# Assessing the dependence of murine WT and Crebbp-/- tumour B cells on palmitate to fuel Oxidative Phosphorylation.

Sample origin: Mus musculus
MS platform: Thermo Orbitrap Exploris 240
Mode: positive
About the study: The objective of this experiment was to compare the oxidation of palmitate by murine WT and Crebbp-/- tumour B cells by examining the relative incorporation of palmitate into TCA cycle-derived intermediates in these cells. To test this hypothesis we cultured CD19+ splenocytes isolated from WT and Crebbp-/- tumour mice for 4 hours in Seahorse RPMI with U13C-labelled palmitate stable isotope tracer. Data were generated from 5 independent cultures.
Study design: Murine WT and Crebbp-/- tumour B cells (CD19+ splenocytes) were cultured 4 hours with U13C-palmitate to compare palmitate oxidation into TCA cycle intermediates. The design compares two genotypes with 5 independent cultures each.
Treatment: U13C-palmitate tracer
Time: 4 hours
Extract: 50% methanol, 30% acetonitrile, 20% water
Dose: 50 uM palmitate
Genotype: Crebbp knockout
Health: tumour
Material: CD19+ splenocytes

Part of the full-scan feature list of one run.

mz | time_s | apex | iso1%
118.087 | 1120 | 3.0e5 | -
112.087 | 1125 | 7.9e5 | -
139.018 | 1125 | 1.8e5 | -
101.079 | 1129 | 3.7e5 | -
233.968 | 1129 | 7.1e4 | -
102.055 | 1138 | 6.9e5 | -
280.121 | 1140 | 2.2e5 | 11
559.236 | 1140 | 5.6e4 | 43
290.035 | 1143 | 1.9e5 | -
291.069 | 1143 | 1.6e5 | -
356.007 | 1144 | 1.1e5 | -
323.175 | 1144 | 7.5e4 | -
483.409 | 1144 | 5.9e4 | -
118.086 | 1146 | 4.2e5 | -
315.159 | 1146 | 1.4e5 | -
397.184 | 1146 | 1.1e5 | -
257.153 | 1146 | 7.4e4 | -
502.728 | 1146 | 5.7e4 | -
250.051 | 1147 | 9.2e5 | -
406.189 | 1147 | 3.3e5 | 31
461.139 | 1147 | 1.4e5 | -
274.057 | 1147 | 1.3e5 | -
511.733 | 1147 | 1.0e5 | -
175.133 | 1147 | 6.8e4 | -
152.047 | 1147 | 5.8e4 | -
194.085 | 1148 | 1.2e6 | -
446.169 | 1148 | 2.4e5 | -
198.124 | 1148 | 1.0e5 | -
450.011 | 1148 | 6.8e4 | -
194.118 | 1149 | 8.6e5 | -
212.088 | 1149 | 4.4e5 | -
231.134 | 1149 | 1.1e5 | -
492.324 | 1149 | 5.9e4 | -
578.274 | 1149 | 5.7e4 | -
212.102 | 1150 | 4.6e5 | -
212.103 | 1150 | 3.4e5 | -
343.164 | 1150 | 8.5e4 | -
212.137 | 1150 | 8.4e4 | -
329.205 | 1150 | 7.0e4 | -
283.165 | 1150 | 6.0e4 | -
104.071 | 1151 | 1.2e6 | -
194.085 | 1151 | 1.1e6 | -
339.621 | 1151 | 1.9e5 | -
656.253 | 1151 | 1.8e5 | -
616.288 | 1151 | 1.5e5 | -
447.161 | 1151 | 1.3e5 | -
212.105 | 1151 | 1.0e5 | -
512.235 | 1151 | 7.0e4 | -
212.107 | 1151 | 6.7e4 | -
256.059 | 1152 | 1.6e5 | -
452.395 | 1152 | 1.4e5 | -
570.458 | 1152 | 1.3e5 | 36
166.975 | 1152 | 1.2e5 | -
428.276 | 1152 | 1.2e5 | -
388.212 | 1152 | 1.0e5 | -
420.319 | 1152 | 9.8e4 | -
330.218 | 1152 | 9.7e4 | -
421.234 | 1152 | 9.4e4 | -
311.294 | 1152 | 9.0e4 | -
222.149 | 1152 | 8.4e4 | -
420.332 | 1152 | 8.2e4 | -
540.447 | 1152 | 7.4e4 | -
253.180 | 1152 | 7.1e4 | -
223.169 | 1152 | 6.8e4 | -
285.242 | 1152 | 6.7e4 | -
289.274 | 1152 | 6.4e4 | -
167.107 | 1152 | 6.0e4 | -
223.096 | 1152 | 5.9e4 | -
371.237 | 1152 | 5.8e4 | -
354.211 | 1152 | 5.7e4 | -
223.144 | 1152 | 5.6e4 | -
365.207 | 1153 | 7.4e5 | 25
331.202 | 1153 | 2.7e5 | -
163.075 | 1153 | 2.5e5 | -
406.222 | 1153 | 2.5e5 | 28
331.002 | 1153 | 2.2e5 | -
482.405 | 1153 | 2.1e5 | -
255.232 | 1153 | 1.9e5 | -
211.169 | 1153 | 1.8e5 | -
421.174 | 1153 | 1.8e5 | -
227.200 | 1153 | 1.8e5 | 24
241.216 | 1153 | 1.7e5 | -
222.113 | 1153 | 1.6e5 | -
149.023 | 1153 | 1.6e5 | -
329.211 | 1153 | 1.4e5 | -
496.421 | 1153 | 1.4e5 | -
468.390 | 1153 | 1.1e5 | -
253.216 | 1153 | 1.1e5 | -
447.347 | 1153 | 1.0e5 | -
614.484 | 1153 | 9.3e4 | -
423.249 | 1153 | 9.1e4 | -
216.196 | 1153 | 8.7e4 | -
288.253 | 1153 | 8.1e4 | -
281.248 | 1153 | 8.0e4 | -
600.468 | 1153 | 7.1e4 | -
244.227 | 1153 | 7.0e4 | -
556.442 | 1153 | 7.0e4 | -
554.176 | 1153 | 6.5e4 | -
290.269 | 1153 | 6.0e4 | -
258.243 | 1153 | 6.0e4 | -
328.321 | 1153 | 5.7e4 | -
338.342 | 1154 | 1.4e6 | 22
391.284 | 1154 | 6.8e5 | 28
327.008 | 1154 | 6.7e5 | 9
401.248 | 1154 | 4.7e5 | -
425.363 | 1154 | 3.8e5 | 29
279.159 | 1154 | 3.6e5 | 16
394.353 | 1154 | 3.0e5 | 19
328.202 | 1154 | 2.9e5 | -
336.326 | 1154 | 2.9e5 | 33
212.090 | 1154 | 2.8e5 | -
316.285 | 1154 | 2.7e5 | 25
208.170 | 1154 | 2.6e5 | -
312.326 | 1154 | 2.5e5 | 32
438.379 | 1154 | 2.4e5 | 25
342.218 | 1154 | 2.3e5 | -
269.248 | 1154 | 2.2e5 | -
350.327 | 1154 | 2.2e5 | -
315.123 | 1154 | 2.0e5 | -
220.133 | 1154 | 1.9e5 | -
256.227 | 1154 | 1.9e5 | -
199.169 | 1154 | 1.7e5 | -
250.178 | 1154 | 1.6e5 | -
269.211 | 1154 | 1.6e5 | -
352.321 | 1154 | 1.5e5 | -
297.242 | 1154 | 1.4e5 | -
526.432 | 1154 | 1.3e5 | 48
424.363 | 1154 | 1.2e5 | -
358.163 | 1154 | 1.2e5 | -
280.264 | 1154 | 1.1e5 | -
388.342 | 1154 | 1.1e5 | -
267.232 | 1154 | 1.1e5 | -
286.238 | 1154 | 1.1e5 | -
286.274 | 1154 | 1.0e5 | -
364.342 | 1154 | 1.0e5 | -
251.054 | 1154 | 9.7e4 | -
299.258 | 1154 | 9.6e4 | -
413.266 | 1154 | 9.4e4 | -
234.185 | 1154 | 8.9e4 | -
361.228 | 1154 | 8.1e4 | -
512.416 | 1154 | 8.1e4 | -
345.181 | 1154 | 7.9e4 | -
314.305 | 1154 | 7.8e4 | -
237.185 | 1154 | 7.6e4 | -
242.211 | 1154 | 7.6e4 | -
335.158 | 1154 | 7.4e4 | -
225.185 | 1154 | 7.3e4 | -
370.332 | 1154 | 7.1e4 | -
294.206 | 1154 | 6.9e4 | -
227.128 | 1154 | 6.5e4 | -
284.197 | 1154 | 6.4e4 | -
335.197 | 1154 | 6.2e4 | -
92.071 | 1154 | 6.0e4 | -
185.154 | 1154 | 5.8e4 | -
299.201 | 1154 | 5.7e4 | -
405.200 | 1155 | 1.3e6 | 22
610.184 | 1155 | 6.2e5 | 46
353.207 | 1155 | 3.8e5 | -
243.149 | 1155 | 3.7e5 | 21
371.316 | 1155 | 3.1e5 | 26
257.165 | 1155 | 3.0e5 | 15
343.154 | 1155 | 2.4e5 | 26
372.347 | 1155 | 2.4e5 | 26
332.149 | 1155 | 2.2e5 | 19
360.181 | 1155 | 2.0e5 | -
275.175 | 1155 | 1.9e5 | -
278.211 | 1155 | 1.8e5 | -
214.180 | 1155 | 1.7e5 | -
298.274 | 1155 | 1.7e5 | -
284.295 | 1155 | 1.7e5 | -
316.188 | 1155 | 1.6e5 | -
408.368 | 1155 | 1.5e5 | -
283.263 | 1155 | 1.5e5 | -
213.185 | 1155 | 1.3e5 | -
296.052 | 1155 | 1.2e5 | -
354.337 | 1155 | 1.2e5 | -
663.454 | 1155 | 1.1e5 | 45
308.197 | 1155 | 1.1e5 | -
297.279 | 1155 | 1.0e5 | -
177.055 | 1155 | 9.9e4 | -
243.207 | 1155 | 9.2e4 | -
271.227 | 1155 | 9.2e4 | -
317.186 | 1155 | 9.0e4 | -
311.164 | 1155 | 8.8e4 | -
200.165 | 1155 | 8.7e4 | -
239.201 | 1155 | 8.6e4 | -
258.206 | 1155 | 8.6e4 | -
283.170 | 1155 | 8.5e4 | -
251.201 | 1155 | 8.0e4 | -
426.189 | 1155 | 7.8e4 | -
229.180 | 1155 | 7.7e4 | -
230.118 | 1155 | 7.6e4 | -
244.133 | 1155 | 7.6e4 | -
272.258 | 1155 | 7.6e4 | -
311.258 | 1155 | 7.4e4 | -
300.290 | 1155 | 7.4e4 | -
175.148 | 1155 | 7.2e4 | -
300.253 | 1155 | 7.2e4 | -
304.248 | 1155 | 7.1e4 | -
545.999 | 1155 | 7.0e4 | -
269.190 | 1155 | 6.8e4 | -
339.326 | 1155 | 6.7e4 | -
243.196 | 1155 | 6.5e4 | -
282.279 | 1155 | 6.3e4 | -
229.143 | 1155 | 6.0e4 | -
361.212 | 1155 | 5.8e4 | -
684.203 | 1156 | 5.3e5 | 56
178.159 | 1156 | 3.1e5 | 22
172.133 | 1156 | 2.6e5 | -
297.160 | 1156 | 2.5e5 | 22
280.170 | 1156 | 2.4e5 | 26
370.234 | 1156 | 2.2e5 | -
261.160 | 1156 | 1.9e5 | -
220.170 | 1156 | 1.9e5 | -
149.060 | 1156 | 1.4e5 | -
277.155 | 1156 | 1.4e5 | -
165.147 | 1156 | 1.4e5 | -
198.128 | 1156 | 1.4e5 | -
236.201 | 1156 | 1.3e5 | -
313.191 | 1156 | 1.3e5 | -
314.269 | 1156 | 1.2e5 | -
286.201 | 1156 | 1.2e5 | -
380.337 | 1156 | 1.1e5 | -
193.159 | 1156 | 1.1e5 | -
329.154 | 1156 | 1.1e5 | -
213.101 | 1156 | 9.8e4 | -
249.185 | 1156 | 9.5e4 | -
306.300 | 1156 | 9.5e4 | -
249.127 | 1156 | 9.3e4 | -
517.393 | 1156 | 9.0e4 | -
265.216 | 1156 | 8.8e4 | -
222.185 | 1156 | 8.6e4 | -
336.311 | 1156 | 8.3e4 | -
256.264 | 1156 | 8.2e4 | -
325.310 | 1156 | 7.6e4 | -
226.180 | 1156 | 7.4e4 | -
232.170 | 1156 | 7.3e4 | -
351.207 | 1156 | 7.1e4 | -
279.232 | 1156 | 6.8e4 | -
428.205 | 1156 | 6.5e4 | -
301.180 | 1156 | 6.4e4 | -
251.154 | 1156 | 5.7e4 | -
332.205 | 1156 | 5.6e4 | -
399.108 | 1156 | 5.6e4 | -
419.316 | 1157 | 3.1e5 | -
680.481 | 1157 | 2.2e5 | 59
212.143 | 1157 | 1.7e5 | -
226.159 | 1157 | 1.6e5 | -
267.175 | 1157 | 1.6e5 | -
760.220 | 1157 | 1.4e5 | -
294.134 | 1157 | 1.1e5 | -
354.206 | 1157 | 1.0e5 | -
285.185 | 1157 | 9.5e4 | -
272.222 | 1157 | 7.5e4 | -
227.212 | 1157 | 7.5e4 | -
330.264 | 1157 | 7.2e4 | -
181.134 | 1157 | 7.1e4 | -
340.123 | 1157 | 6.0e4 | -
353.341 | 1157 | 5.8e4 | -
210.185 | 1158 | 9.6e4 | -
212.098 | 1159 | 6.6e5 | -
758.222 | 1159 | 2.9e5 | -
113.071 | 1159 | 2.8e5 | -
180.102 | 1159 | 9.3e4 | -
340.357 | 1159 | 9.2e4 | -
212.033 | 1160 | 1.6e5 | -
647.459 | 1160 | 9.5e4 | 51
103.087 | 1161 | 3.5e5 | -
98.071 | 1161 | 2.7e5 | -
761.220 | 1162 | 7.9e4 | -
759.223 | 1163 | 1.8e5 | -
467.147 | 1163 | 1.1e5 | -
232.112 | 1166 | 4.8e5 | 20
85.076 | 1167 | 5.8e5 | -
98.071 | 1167 | 4.5e5 | -
103.087 | 1167 | 3.7e5 | -
274.274 | 1167 | 2.4e5 | 21
724.558 | 1167 | 5.7e4 | 54
832.241 | 1169 | 1.7e5 | 76
246.243 | 1169 | 5.6e4 | -
194.085 | 1170 | 4.9e5 | -
290.123 | 1170 | 2.1e5 | -
85.076 | 1174 | 4.0e5 | -
103.087 | 1174 | 2.6e5 | -
369.348 | 1176 | 8.8e4 | -
329.280 | 1178 | 9.9e4 | 20
85.076 | 1180 | 7.0e5 | -
103.087 | 1180 | 3.8e5 | -
98.071 | 1180 | 2.4e5 | -
212.089 | 1181 | 8.5e4 | -
214.253 | 1181 | 8.1e4 | -
194.085 | 1183 | 4.9e5 | -
85.076 | 1187 | 1.1e6 | -
103.087 | 1187 | 5.4e5 | -
98.071 | 1187 | 5.1e5 | -
124.087 | 1187 | 1.8e5 | -
101.071 | 1187 | 1.5e5 | -
110.071 | 1187 | 8.7e4 | -
194.085 | 1189 | 5.4e5 | -
242.284 | 1190 | 7.7e4 | -
202.078 | 1192 | 1.2e6 | -
85.076 | 1193 | 4.8e5 | -
103.087 | 1193 | 2.5e5 | -
212.099 | 1195 | 2.2e5 | -
95.061 | 1199 | 1.4e6 | -
194.085 | 1203 | 5.4e5 | -
85.076 | 1204 | 1.3e6 | -
103.087 | 1204 | 6.2e5 | -
101.071 | 1204 | 1.8e5 | -
125.082 | 1204 | 8.9e4 | -
87.055 | 1204 | 7.7e4 | -
97.076 | 1204 | 6.1e4 | -
202.078 | 1205 | 1.2e6 | -
98.071 | 1205 | 3.0e5 | -
124.087 | 1205 | 1.2e5 | -
194.085 | 1207 | 5.7e5 | -
122.071 | 1208 | 8.4e4 | -
85.076 | 1210 | 9.8e5 | -
212.103 | 1210 | 9.2e4 | -
202.078 | 1211 | 1.2e6 | -
95.061 | 1213 | 1.3e6 | -
85.076 | 1214 | 1.2e6 | -
103.087 | 1214 | 4.5e5 | -
98.071 | 1214 | 4.2e5 | -
101.071 | 1214 | 1.3e5 | -
124.087 | 1214 | 1.3e5 | -
110.071 | 1214 | 1.0e5 | -
161.105 | 1216 | 7.5e4 | -
194.085 | 1217 | 5.8e5 | -
85.076 | 1222 | 1.2e6 | -
103.087 | 1222 | 4.5e5 | -
110.071 | 1222 | 9.6e4 | -
98.071 | 1223 | 3.9e5 | -
124.087 | 1223 | 2.0e5 | -
101.071 | 1223 | 1.3e5 | -
140.082 | 1223 | 6.5e4 | -
172.072 | 1225 | 9.5e4 | -
95.061 | 1226 | 1.2e6 | -
85.076 | 1232 | 1.5e6 | -
98.071 | 1232 | 7.6e5 | -
194.085 | 1232 | 6.3e5 | -
103.087 | 1232 | 5.9e5 | -
124.087 | 1232 | 2.6e5 | -
110.071 | 1232 | 1.2e5 | -
122.071 | 1232 | 7.9e4 | -
151.123 | 1233 | 1.9e5 | -
202.078 | 1235 | 1.2e6 | -
85.076 | 1236 | 5.2e5 | -
98.071 | 1236 | 3.4e5 | -
103.087 | 1236 | 2.9e5 | -
124.087 | 1236 | 1.7e5 | -
194.085 | 1238 | 6.5e5 | -
85.076 | 1243 | 3.0e5 | -
95.061 | 1244 | 1.0e6 | -
212.100 | 1244 | 1.8e5 | -
85.076 | 1247 | 7.0e5 | -
212.089 | 1247 | 1.1e5 | -
95.061 | 1248 | 9.8e5 | -
103.087 | 1249 | 3.6e5 | -
195.123 | 1249 | 1.0e5 | -
194.085 | 1254 | 7.7e5 | -
212.099 | 1254 | 2.3e5 | -
212.103 | 1254 | 1.1e5 | -
147.092 | 1255 | 1.2e6 | -
202.078 | 1256 | 1.3e6 | -
95.061 | 1257 | 1.1e6 | -
85.076 | 1258 | 9.6e5 | -
98.071 | 1258 | 4.1e5 | -
104.107 | 1260 | 1.1e5 | -
98.071 | 1261 | 8.7e5 | -
103.087 | 1261 | 7.0e5 | -
124.087 | 1261 | 3.9e5 | -
101.071 | 1261 | 2.3e5 | -
110.071 | 1261 | 1.5e5 | -
122.071 | 1261 | 8.8e4 | -
219.174 | 1263 | 1.8e5 | -
212.088 | 1269 | 1.2e5 | -
85.076 | 1270 | 6.6e5 | -
103.087 | 1270 | 3.3e5 | -
298.347 | 1271 | 7.7e4 | -
316.304 | 1272 | 2.7e5 | -
315.301 | 1275 | 1.4e6 | -
124.087 | 1275 | 2.0e5 | -
97.076 | 1275 | 7.8e4 | -
215.094 | 1275 | 7.1e4 | -
202.078 | 1275 | 1.3e6 | -
194.085 | 1275 | 7.5e5 | -
122.071 | 1275 | 1.2e5 | -
103.087 | 1277 | 9.2e5 | -
98.071 | 1277 | 5.2e5 | -
101.071 | 1277 | 2.9e5 | -
87.055 | 1277 | 8.8e4 | -
95.061 | 1280 | 1.3e6 | -
194.085 | 1282 | 7.6e5 | -
98.071 | 1285 | 7.5e5 | -
124.087 | 1285 | 3.8e5 | -
95.061 | 1287 | 1.3e6 | -
215.094 | 1288 | 6.5e4 | -
85.076 | 1289 | 1.5e6 | 4
103.087 | 1289 | 8.5e5 | -
